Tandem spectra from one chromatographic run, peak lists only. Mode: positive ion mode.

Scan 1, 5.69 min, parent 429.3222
91.0596 (46)  97.0632 (39)  113.0670 (39)  119.0455 (45)  137.0540 (38)  138.0264 (37)  152.0439 (35)  157.0398 (34)  183.1023 (34)  191.0008 (32)  198.9734 (32)  235.1103 (33)  242.0559 (41)  253.0999 (38)  254.1542 (35)  255.1367 (32)  264.2444 (30)  268.9919 (36)  269.1103 (37)  277.1448 (45)  279.0992 (38)  311.2969 (71)  317.2008 (41)  331.1449 (31)  332.2263 (32)  335.2687 (30)  343.1264 (30)  344.9764 (49)  346.9780 (45)  355.0801 (46)  409.2889 (47)  417.0333 (43)  425.3660 (34)  427.1781 (30)  427.2624 (32)  429.3222 (1000)

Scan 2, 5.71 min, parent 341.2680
81.0706 (99)  82.0738 (111)  93.0325 (143)  95.0845 (135)  121.0261 (91)  121.1070 (218)  124.0455 (171)  124.9981 (171)  126.0549 (103)  137.0622 (151)  139.0799 (218)  149.1329 (167)  151.0746 (143)  156.0919 (123)  159.0028 (127)  167.0298 (123)  181.0895 (131)  182.1369 (210)  183.0632 (139)  193.0847 (119)  197.0772 (135)  205.9889 (127)  209.0770 (278)  213.1624 (111)  222.0443 (139)  225.0758 (123)  237.1263 (179)  239.1039 (99)  265.0868 (147)  278.0070 (175)  293.1665 (111)  327.2267 (103)  339.0716 (206)  339.0970 (119)  339.1382 (143)  341.2665 (1000)

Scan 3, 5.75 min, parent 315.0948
101.0576 (92)  114.9546 (46)  123.1171 (52)  139.0679 (51)  148.9521 (44)  149.0632 (44)  155.9767 (67)  157.1363 (46)  162.9712 (62)  180.0940 (41)  180.9069 (52)  181.0886 (46)  191.0022 (331)  199.0280 (79)  207.0349 (500)  209.0254 (127)  210.9916 (65)  211.0103 (75)  216.0914 (60)  223.0671 (640)  224.0681 (82)  225.0443 (1000)  226.0416 (87)  227.0249 (46)  245.0485 (44)  264.0999 (50)  266.9949 (56)  281.0512 (177)  281.0974 (48)  283.0298 (117)  284.0278 (46)  299.0607 (334)  300.0544 (102)  301.0534 (65)  302.0554 (45)  313.1599 (96)

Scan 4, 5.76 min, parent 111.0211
77.9993 (538)  79.0002 (1000)  82.9950 (435)  83.0475 (135)  87.0044 (794)  88.0040 (552)  88.0214 (152)  96.0107 (372)  97.0102 (893)  98.9982 (152)  99.9567 (112)  100.0142 (269)  105.0155 (229)  106.0140 (184)  107.0144 (206)

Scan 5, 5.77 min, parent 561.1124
107.9655 (90)  109.1049 (126)  121.0606 (90)  123.0430 (110)  125.0249 (101)  137.0571 (107)  153.0206 (134)  155.0814 (93)  177.1113 (115)  183.0618 (93)  194.0889 (96)  207.0321 (112)  209.1129 (101)  212.1018 (88)  220.0183 (121)  220.0997 (93)  221.0423 (90)  222.9498 (110)  224.0622 (140)  233.1971 (88)  235.1345 (131)  240.1344 (110)  299.3067 (90)  309.1288 (96)  310.0956 (112)  331.2043 (110)  333.2032 (93)  333.9277 (90)  341.1607 (96)  371.2051 (93)  437.0840 (90)  446.2328 (96)  515.3613 (115)  559.1290 (112)  559.2952 (131)  561.1117 (1000)

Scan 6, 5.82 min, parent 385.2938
95.0906 (40)  99.0428 (46)  115.0526 (42)  123.0434 (93)  127.0085 (39)  131.0706 (44)  143.0112 (42)  149.0453 (138)  157.0247 (55)  164.9532 (54)  169.0488 (45)  171.0364 (41)  183.0591 (118)  191.0021 (562)  192.9802 (43)  194.0900 (47)  196.9820 (44)  207.0323 (586)  208.0352 (54)  209.0138 (180)  220.1374 (40)  223.0650 (604)  225.0454 (562)  227.0216 (55)  248.9891 (146)  253.1142 (41)  265.0227 (39)  281.0516 (222)  283.0385 (50)  286.0120 (54)  288.1551 (54)  297.0867 (95)  299.0611 (106)  355.0687 (79)  383.1662 (56)  385.2944 (1000)

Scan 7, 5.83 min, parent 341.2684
86.0647 (79)  93.0680 (79)  109.1026 (96)  111.0079 (105)  113.0614 (60)  123.0401 (120)  123.0839 (112)  137.0552 (91)  137.0969 (57)  141.0565 (91)  156.9889 (67)  161.0984 (77)  165.0590 (72)  174.0201 (63)  176.0379 (60)  177.0912 (82)  179.1460 (74)  181.0796 (96)  197.0777 (57)  197.1184 (70)  209.0816 (166)  211.0957 (117)  222.0544 (67)  241.1058 (58)  251.1051 (74)  279.2337 (60)  301.0684 (67)  303.2324 (62)  311.1379 (58)  321.0449 (62)  323.2945 (62)  339.0696 (74)  339.1382 (202)  339.1801 (96)  339.6506 (70)  341.2683 (1000)

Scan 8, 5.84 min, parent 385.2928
85.0638 (60)  98.0631 (62)  99.0843 (82)  115.0732 (58)  132.0049 (58)  133.0140 (82)  146.9927 (72)  149.0459 (176)  152.0223 (65)  152.0769 (72)  156.9482 (63)  167.0514 (58)  181.0288 (87)  191.0019 (505)  195.0628 (58)  197.0854 (77)  207.0334 (1000)  209.0103 (192)  223.0651 (923)  225.0460 (813)  226.0401 (60)  227.0233 (182)  229.0527 (63)  234.0378 (62)  248.9884 (368)  253.0972 (62)  255.1152 (72)  265.0253 (101)  266.9969 (87)  279.1160 (77)  281.0544 (228)  283.0310 (92)  285.0147 (65)  299.0637 (341)  324.3240 (82)  385.2929 (687)

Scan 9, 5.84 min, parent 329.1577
76.9309 (183)  77.0082 (221)  96.0573 (162)  101.0616 (111)  107.0837 (170)  110.9051 (94)  111.0836 (119)  113.0549 (115)  123.0413 (196)  123.0795 (106)  137.0576 (408)  150.0491 (72)  153.0722 (136)  164.0701 (136)  165.0949 (179)  166.0273 (166)  179.1104 (77)  183.0681 (85)  187.9802 (81)  195.1002 (77)  197.0716 (128)  197.1191 (94)  198.0780 (170)  207.0317 (196)  224.0429 (166)  225.0314 (200)  238.1180 (102)  239.1232 (123)  241.8929 (111)  255.1201 (51)  323.0575 (64)  327.1792 (166)  327.2175 (145)  327.2448 (157)  329.1592 (1000)

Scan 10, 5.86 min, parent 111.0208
77.9989 (305)  79.0007 (230)  82.9940 (40)  83.9949 (33)  87.0044 (1000)  88.0051 (607)  96.0110 (185)  97.0092 (300)  98.0061 (167)  99.0148 (220)  100.0080 (107)  102.9589 (70)  106.0147 (130)  111.0207 (127)

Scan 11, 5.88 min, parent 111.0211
77.9994 (799)  80.9394 (114)  87.0063 (1000)  88.0051 (927)  89.0018 (155)  91.0613 (164)  96.0112 (644)  97.0115 (959)  97.8521 (73)  97.9987 (228)  98.8767 (78)  99.0142 (196)  100.0247 (169)  106.0157 (164)

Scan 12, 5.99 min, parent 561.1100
95.0485 (57)  97.0669 (52)  101.0677 (49)  122.0329 (50)  123.0815 (49)  124.9868 (40)  165.0604 (51)  165.0933 (41)  167.0726 (51)  169.0881 (46)  171.0433 (43)  179.0768 (41)  182.0917 (40)  184.1074 (40)  197.0803 (122)  211.0933 (55)  247.0611 (54)  253.1066 (40)  283.1208 (90)  287.1293 (54)  293.1107 (41)  297.1371 (52)  315.1688 (60)  326.1718 (46)  329.1730 (41)  335.1462 (41)  349.1835 (40)  421.2393 (40)  460.5510 (45)  482.6687 (43)  489.0929 (40)  504.8708 (45)  541.1786 (56)  549.2224 (41)  559.1302 (47)  561.1119 (1000)

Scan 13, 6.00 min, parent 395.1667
95.0859 (152)  105.0717 (112)  109.0985 (81)  111.0423 (90)  121.0645 (90)  123.0090 (83)  123.0456 (78)  123.0795 (88)  125.0953 (78)  135.0811 (138)  137.0188 (81)  137.0962 (116)  150.9772 (93)  153.0519 (114)  155.0704 (71)  157.1016 (78)  180.9761 (78)  193.1967 (76)  211.0347 (135)  227.0432 (86)  229.0381 (86)  239.0941 (86)  251.0890 (74)  253.0187 (86)  281.1022 (86)  282.0755 (74)  285.1218 (76)  306.9944 (78)  308.2007 (95)  317.1714 (102)  327.1562 (147)  377.2310 (100)  393.1589 (93)  393.2279 (128)  393.2579 (78)  395.1671 (1000)

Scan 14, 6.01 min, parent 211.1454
83.0873 (172)  86.0887 (130)  89.9057 (70)  98.0615 (96)  109.0671 (96)  113.0624 (62)  121.1015 (90)  126.1272 (79)  142.0484 (82)  156.1593 (101)  168.0793 (163)  169.1018 (99)  183.1544 (141)  190.1295 (132)  211.1426 (1000)

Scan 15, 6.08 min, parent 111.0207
77.9984 (134)  79.0018 (371)  79.9964 (179)  82.9968 (228)  83.9951 (228)  87.0043 (643)  88.0054 (1000)  89.0031 (196)  97.0094 (853)  97.9987 (428)  99.0120 (232)  100.0130 (161)  106.0155 (241)  107.0101 (94)  108.9611 (54)  109.0188 (504)  111.0207 (237)

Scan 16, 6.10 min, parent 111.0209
77.9988 (177)  79.0010 (306)  83.9999 (229)  87.0064 (771)  88.0040 (1000)  89.0033 (155)  91.0083 (140)  93.9978 (129)  96.0111 (469)  97.0093 (934)  97.0346 (133)  98.0055 (362)  99.0004 (129)  99.0159 (125)  100.0143 (273)  101.0082 (151)

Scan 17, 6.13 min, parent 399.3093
76.9345 (25)  83.0507 (39)  97.0648 (72)  101.0653 (30)  111.0789 (58)  123.0411 (29)  134.0654 (26)  135.1151 (27)  139.0840 (33)  140.0776 (41)  141.0160 (41)  155.0616 (33)  157.0117 (27)  165.0565 (37)  183.1040 (31)  191.1856 (36)  192.1089 (29)  195.0997 (39)  196.0688 (33)  197.0849 (36)  212.0689 (32)  221.1419 (29)  223.0989 (63)  225.1155 (32)  227.0922 (32)  227.9951 (30)  255.0736 (27)  261.1628 (45)  281.1932 (26)  293.1796 (45)  329.1772 (27)  338.0788 (30)  367.9975 (29)  384.7385 (30)  397.1563 (55)  399.3107 (1000)

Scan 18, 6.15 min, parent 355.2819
81.0711 (53)  83.0840 (41)  93.0698 (47)  95.0157 (54)  97.0661 (44)  101.0591 (45)  109.1046 (61)  111.0808 (54)  115.0592 (86)  117.0760 (45)  124.0435 (63)  127.0951 (48)  137.0665 (69)  158.0379 (54)  160.9613 (42)  168.0639 (56)  175.0293 (47)  191.0017 (53)  193.0907 (45)  195.0657 (44)  209.0815 (148)  227.1241 (63)  235.1013 (81)  241.0730 (53)  241.1112 (45)  254.0274 (44)  279.1619 (48)  285.1699 (50)  295.1573 (50)  295.2825 (94)  297.2756 (44)  331.3157 (48)  332.3250 (47)  336.3017 (48)  337.2740 (61)  355.2828 (1000)

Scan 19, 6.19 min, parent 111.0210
77.9999 (379)  79.0000 (613)  82.9980 (160)  84.0001 (344)  84.9946 (156)  87.0036 (1000)  88.0043 (797)  89.0011 (148)  97.0107 (496)  98.0069 (133)  98.0439 (145)  99.9486 (90)  101.0160 (125)  106.0157 (145)

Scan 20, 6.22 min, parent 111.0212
78.0031 (154)  78.9995 (649)  79.9957 (87)  83.9975 (122)  84.9938 (101)  87.0051 (644)  88.0058 (554)  89.0024 (200)  90.0055 (139)  93.0701 (107)  96.0106 (287)  97.0101 (1000)  98.0034 (336)  98.9966 (130)  99.0146 (238)  100.0178 (113)  106.0157 (235)  108.0165 (130)

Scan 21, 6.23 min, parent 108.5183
77.9986 (296)  86.0039 (284)  87.0066 (907)  89.0359 (247)  96.0093 (1000)  98.9660 (80)  99.9493 (247)  105.0165 (271)

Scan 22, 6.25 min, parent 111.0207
79.0007 (726)  83.9996 (1000)  88.0050 (986)  89.0018 (493)  97.0110 (891)  99.9521 (363)  106.0161 (315)

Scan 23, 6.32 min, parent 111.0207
77.9294 (30)  77.9990 (113)  79.9977 (82)  87.0052 (88)  88.0042 (1000)  89.0023 (212)  96.0083 (338)  96.8928 (110)  97.0110 (346)  97.1025 (58)  98.0071 (256)  98.9959 (132)  99.0146 (88)  100.0139 (245)  106.0158 (481)  106.0534 (66)  109.0202 (102)

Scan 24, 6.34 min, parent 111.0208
78.9986 (442)  79.9878 (90)  80.0052 (54)  82.0643 (76)  82.9959 (152)  83.9979 (104)  84.9963 (113)  87.0037 (330)  88.0043 (1000)  93.0032 (231)  94.9014 (39)  97.0089 (197)  98.0040 (217)  99.0032 (101)  99.9455 (76)  100.0157 (192)  106.0216 (180)

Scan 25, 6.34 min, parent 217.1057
80.9507 (100)  97.9934 (96)  133.9350 (105)  141.0789 (163)  153.0934 (129)  162.0570 (120)  183.0957 (187)  192.9697 (105)  200.1366 (81)  217.1096 (1000)

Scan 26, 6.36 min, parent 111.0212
77.9987 (127)  78.9988 (419)  79.9943 (42)  83.9989 (110)  84.9943 (43)  86.9382 (37)  87.0046 (477)  88.0055 (734)  88.0254 (96)  89.0025 (162)  92.0047 (58)  96.0104 (65)  97.0110 (1000)  97.0725 (65)  98.0066 (247)  99.0141 (110)  101.0101 (56)  105.0202 (47)  106.0173 (122)  107.0154 (137)  109.0200 (89)

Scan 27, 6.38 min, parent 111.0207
77.9988 (78)  78.9993 (241)  79.9972 (102)  82.9987 (93)  83.9978 (179)  84.9463 (32)  87.0084 (77)  88.0046 (1000)  89.0046 (51)  93.0009 (59)  96.0099 (121)  97.0098 (477)  97.9993 (167)  98.9944 (43)  99.0143 (150)  100.0145 (222)  101.0111 (70)  105.0163 (57)  106.0137 (208)  107.0122 (58)  109.0205 (67)

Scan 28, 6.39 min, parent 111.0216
77.9983 (210)  79.0014 (412)  79.9973 (135)  82.9969 (62)  83.9984 (43)  85.0057 (67)  87.0045 (468)  88.0054 (1000)  89.0031 (364)  91.0058 (57)  93.0020 (63)  96.0107 (78)  97.0098 (611)  98.0060 (309)  98.9981 (139)  100.0127 (180)  106.0164 (244)  109.0179 (100)

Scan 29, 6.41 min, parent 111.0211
78.0002 (277)  78.9987 (61)  79.9967 (127)  80.9959 (20)  83.9988 (170)  85.9966 (61)  86.9402 (36)  87.0041 (306)  88.0049 (1000)  89.0011 (119)  97.0109 (834)  97.9566 (31)  98.0005 (196)  98.9677 (41)  99.0096 (150)  100.0112 (60)  101.0116 (47)  106.0162 (209)  106.9970 (54)  107.0130 (93)  107.1264 (24)

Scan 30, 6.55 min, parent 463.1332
107.0869 (112)  135.0136 (84)  135.0431 (107)  137.0519 (86)  151.0363 (98)  159.0688 (84)  167.0549 (112)  173.0745 (122)  179.0377 (91)  180.0034 (88)  183.0670 (91)  191.0008 (441)  192.0044 (234)  207.0323 (346)  209.0283 (210)  222.0832 (98)  223.0664 (1000)  224.0680 (289)  225.0447 (449)  248.9870 (212)  250.9695 (124)  252.1158 (126)  265.0247 (129)  267.0005 (141)  267.0841 (115)  281.0516 (451)  282.0557 (220)  284.0385 (105)  297.0869 (138)  299.0640 (780)  300.0820 (98)  356.0728 (234)  359.1527 (119)  371.1247 (100)  461.2011 (112)  461.2810 (124)

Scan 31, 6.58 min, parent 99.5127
83.0877 (376)  88.0052 (1000)  97.0119 (459)

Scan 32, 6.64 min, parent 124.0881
82.9300 (120)  96.0667 (120)  109.9461 (157)  115.9315 (116)  115.9647 (120)  116.9703 (54)  120.8395 (145)  124.0880 (1000)

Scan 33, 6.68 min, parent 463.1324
109.1037 (106)  115.0761 (111)  123.0427 (214)  133.0139 (114)  167.0602 (243)  191.0033 (418)  207.0365 (164)  208.0347 (188)  208.9473 (111)  209.0096 (304)  217.1402 (106)  223.0219 (103)  223.0653 (1000)  224.0653 (270)  225.0427 (198)  226.0463 (235)  248.9934 (103)  255.1341 (103)  263.1308 (116)  266.0247 (108)  281.0505 (500)  285.0121 (143)  288.1132 (101)  293.2455 (106)  299.0628 (542)  299.0971 (167)  300.0609 (259)  319.2386 (101)  320.1968 (111)  342.0381 (103)  355.0726 (225)  356.0704 (304)  365.1597 (124)  377.3145 (111)  461.2378 (135)  461.3666 (143)

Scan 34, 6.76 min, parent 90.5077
74.9756 (164)  79.0002 (338)  88.0049 (1000)  88.0236 (173)

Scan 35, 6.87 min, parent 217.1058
95.0856 (117)  119.0904 (127)  133.9299 (140)  135.8800 (101)  148.9749 (98)  151.9422 (52)  170.0619 (81)  176.9990 (107)  189.0093 (134)  217.1052 (1000)

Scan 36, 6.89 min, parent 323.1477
93.0724 (115)  99.0437 (137)  106.0460 (162)  109.1007 (154)  111.0429 (158)  129.1018 (128)  142.9789 (154)  159.1160 (132)  165.0583 (145)  175.1456 (98)  177.0812 (115)  183.0613 (184)  193.0680 (132)  205.0964 (103)  207.0603 (132)  208.1330 (158)  221.1090 (128)  223.0961 (124)  226.1856 (141)  235.1346 (504)  237.1169 (132)  245.1673 (197)  256.1512 (214)  259.9893 (141)  261.1071 (124)  263.1921 (124)  265.1300 (124)  275.0500 (145)  278.0818 (132)  279.1552 (107)  279.2274 (98)  282.9817 (154)  283.1628 (128)  321.1687 (410)  321.1992 (239)  323.1511 (1000)

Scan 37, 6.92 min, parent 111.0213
78.9997 (244)  83.0867 (42)  83.9976 (111)  84.9976 (36)  87.0036 (46)  88.0049 (1000)  89.0029 (232)  90.0035 (90)  91.0085 (40)  92.0057 (29)  93.0014 (37)  96.0102 (36)  97.0106 (584)  98.0059 (274)  98.9983 (84)  100.0100 (27)  102.9565 (31)  104.9541 (24)  106.0155 (343)  107.0122 (42)  109.0202 (92)  111.0175 (44)

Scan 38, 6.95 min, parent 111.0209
78.9995 (313)  79.0891 (20)  79.9969 (134)  83.9958 (299)  87.0054 (80)  88.0046 (956)  88.0430 (63)  89.0025 (132)  93.9992 (29)  96.0134 (43)  97.0097 (1000)  98.0052 (264)  99.0130 (34)  100.0131 (251)  100.9578 (30)  101.0089 (24)  106.0171 (179)  107.0127 (89)  109.0213 (63)

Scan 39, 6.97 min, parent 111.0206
77.9997 (61)  78.9993 (797)  79.9973 (172)  83.9972 (330)  84.9462 (67)  84.9982 (36)  87.0026 (49)  88.0044 (1000)  89.0034 (178)  89.9384 (41)  90.9442 (48)  92.0037 (41)  93.0023 (39)  93.0715 (53)  93.9975 (41)  97.0104 (953)  97.0308 (49)  98.0017 (362)  98.9606 (47)  98.9965 (94)  99.0063 (83)  100.0137 (237)  106.0162 (245)  107.0138 (75)  109.0189 (86)

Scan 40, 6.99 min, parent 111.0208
78.0020 (42)  79.0002 (280)  79.9967 (227)  82.9963 (59)  83.9968 (253)  84.9489 (51)  87.0040 (135)  88.0049 (734)  89.0012 (182)  91.0081 (39)  93.0039 (148)  97.0101 (1000)  98.0050 (142)  98.9603 (39)  98.9954 (115)  100.0149 (113)  101.0102 (48)  106.0159 (180)  109.0085 (45)  109.0243 (85)  111.0231 (38)

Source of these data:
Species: Eggerthella lenta
Acquired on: maXis
Preparation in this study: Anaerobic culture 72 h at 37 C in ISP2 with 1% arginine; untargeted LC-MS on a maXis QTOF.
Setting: anaerobic, 37 C
Time: 72 h
Method: maXis
Medium: ISP2 with 1% arginine
Strain: CC75D52
Title: UCSF E lenta cultures of 30 isolates
Keywords: culture
MassIVE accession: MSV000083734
